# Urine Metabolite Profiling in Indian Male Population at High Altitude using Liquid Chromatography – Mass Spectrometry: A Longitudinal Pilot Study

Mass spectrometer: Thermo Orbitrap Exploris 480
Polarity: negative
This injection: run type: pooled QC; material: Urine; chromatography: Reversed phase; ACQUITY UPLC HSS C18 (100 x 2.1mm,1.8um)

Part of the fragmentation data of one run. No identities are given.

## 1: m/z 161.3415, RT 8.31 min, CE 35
57.0345 <48>;
59.0138 <100>;
76.0934 <46>;
99.0449 <81>

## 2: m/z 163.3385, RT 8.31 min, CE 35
119.0498 <98>;
120.0453 <100>;
130.1609 <55>;
136.0399 <51>

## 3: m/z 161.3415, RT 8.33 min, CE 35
59.0136 <100>;
79.9572 <65>;
99.0449 <86>;
154.8028 <59>

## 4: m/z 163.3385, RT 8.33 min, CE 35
119.0499 <100>;
120.0452 <66>

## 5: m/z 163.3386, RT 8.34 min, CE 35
68.0553 <53>;
81.1106 <61>;
119.0498 <74>;
120.0452 <100>

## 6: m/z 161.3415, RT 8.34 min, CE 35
59.0137 <100>;
99.0451 <68>;
101.0244 <55>

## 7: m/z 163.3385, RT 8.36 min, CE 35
119.0500 <100>;
120.0453 <68>;
159.1499 <53>

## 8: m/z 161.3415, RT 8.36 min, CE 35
99.0448 <100>

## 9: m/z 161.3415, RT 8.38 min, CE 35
57.0344 <100>;
59.0137 <86>;
99.0448 <99>;
109.0657 <51>;
159.1873 <50>;
159.1957 <60>

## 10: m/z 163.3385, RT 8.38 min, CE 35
119.0502 <100>;
120.0451 <97>;
159.1162 <61>

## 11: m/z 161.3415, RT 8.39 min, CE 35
52.9962 <48>;
59.0137 <100>;
99.0447 <94>

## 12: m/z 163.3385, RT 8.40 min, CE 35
119.0499 <100>;
120.0451 <87>

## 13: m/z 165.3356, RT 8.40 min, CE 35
59.0137 <63>;
71.0137 <62>;
85.0543 <28>;
89.0240 <100>;
101.0242 <36>;
121.0293 <52>;
122.0358 <38>;
136.9321 <70>;
147.0448 <44>

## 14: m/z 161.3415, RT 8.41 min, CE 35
59.0136 <100>;
85.0291 <44>;
99.0448 <59>

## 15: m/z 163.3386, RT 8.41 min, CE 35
119.0502 <100>;
120.0450 <73>;
136.0401 <68>;
159.1791 <60>

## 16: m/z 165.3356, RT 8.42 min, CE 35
59.0137 <84>;
68.0227 <33>;
74.9335 <34>;
89.0242 <100>;
108.0203 <43>;
116.0601 <34>;
119.0503 <39>;
121.0291 <81>;
121.0656 <58>;
136.9321 <41>;
145.9036 <39>;
147.0447 <62>

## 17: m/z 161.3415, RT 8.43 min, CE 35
160.8416 <100>;
161.0448 <1>

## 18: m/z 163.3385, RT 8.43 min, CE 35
119.0499 <83>;
120.0454 <100>;
147.0438 <64>;
158.8430 <67>

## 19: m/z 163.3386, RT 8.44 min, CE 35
119.0501 <100>;
120.0451 <74>

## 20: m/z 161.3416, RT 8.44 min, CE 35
57.0345 <65>;
59.0136 <100>;
99.0449 <83>;
159.1054 <52>

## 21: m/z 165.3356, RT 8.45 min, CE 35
59.0137 <90>;
71.0135 <49>;
89.0242 <100>;
101.0240 <53>;
121.0291 <67>;
121.0655 <44>;
147.0449 <75>

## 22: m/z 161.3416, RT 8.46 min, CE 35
59.0138 <100>;
99.0450 <83>;
101.0238 <40>;
159.1723 <42>

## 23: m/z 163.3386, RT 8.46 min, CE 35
63.0244 <76>;
119.0501 <100>;
120.0453 <85>

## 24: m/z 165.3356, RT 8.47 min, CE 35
59.0137 <78>;
71.0136 <49>;
73.0292 <33>;
89.0241 <100>;
101.0244 <30>;
103.8525 <30>;
108.0197 <28>;
121.0293 <57>;
121.0658 <70>;
122.0358 <39>;
124.1685 <27>;
135.0261 <31>;
136.9320 <66>;
147.0447 <42>;
147.0661 <47>;
159.0444 <27>

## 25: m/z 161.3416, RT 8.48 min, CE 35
50.9048 <52>;
57.0345 <65>;
59.0137 <100>;
79.8984 <54>;
95.9146 <55>;
99.0446 <53>

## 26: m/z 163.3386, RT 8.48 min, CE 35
119.0500 <84>;
120.0452 <100>

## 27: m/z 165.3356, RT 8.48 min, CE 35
54.0564 <31>;
54.8935 <29>;
59.0137 <100>;
63.0964 <30>;
71.0139 <35>;
85.0505 <35>;
89.0242 <98>;
101.0241 <52>;
121.0289 <45>;
129.8280 <30>;
136.9323 <57>;
147.0449 <53>;
151.0775 <31>

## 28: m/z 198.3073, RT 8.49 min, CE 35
74.0245 <8>;
155.1075 <5>;
160.8416 <38>;
162.8386 <100>

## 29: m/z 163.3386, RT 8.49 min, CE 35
162.8387 <100>;
163.0607 <1>

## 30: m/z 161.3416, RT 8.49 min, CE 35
57.0344 <60>;
59.0137 <100>;
85.0294 <64>;
99.0448 <69>
